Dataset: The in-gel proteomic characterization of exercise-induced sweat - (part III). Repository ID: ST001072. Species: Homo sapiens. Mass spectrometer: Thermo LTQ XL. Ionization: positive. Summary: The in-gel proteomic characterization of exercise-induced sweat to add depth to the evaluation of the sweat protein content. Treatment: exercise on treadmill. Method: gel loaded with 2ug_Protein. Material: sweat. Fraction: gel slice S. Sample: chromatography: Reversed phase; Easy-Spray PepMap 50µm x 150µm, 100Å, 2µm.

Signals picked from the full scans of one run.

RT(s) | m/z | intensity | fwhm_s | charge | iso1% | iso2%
3628 | 1197.882 | 1.4e4 | 32 | - | - | -
3659 | 1112.980 | 9.9e4 | 32 | - | - | -
3659 | 1113.179 | 8.9e4 | 32 | - | - | -
3659 | 1112.779 | 7.3e4 | 32 | 1 | 29 | -
3659 | 1113.379 | 6.5e4 | 32 | - | - | -
3659 | 927.484 | 6.5e4 | 25 | 3 | 89 | -
3659 | 1112.579 | 4.4e4 | 32 | 1 | 96 | -
3659 | 927.317 | 3.9e4 | 32 | 3 | 129 | -
3659 | 1116.178 | 3.5e4 | 32 | 1 | 25 | -
3659 | 1116.378 | 3.0e4 | 32 | - | - | -
3659 | 1115.978 | 2.8e4 | 32 | 1 | 23 | -
3659 | 1390.723 | 2.6e4 | 32 | - | - | -
3659 | 1116.577 | 2.4e4 | 32 | - | - | -
3659 | 930.149 | 2.0e4 | 40 | 3 | 113 | -
3659 | 1391.222 | 2.0e4 | 32 | - | - | -
3659 | 1112.378 | 1.4e4 | 32 | - | - | -
3685 | 964.532 | 3.6e4 | 31 | - | - | -
3685 | 804.111 | 3.5e4 | 29 | - | - | -
3685 | 804.278 | 2.2e4 | 29 | - | - | -
3685 | 964.330 | 2.0e4 | 35 | - | - | -
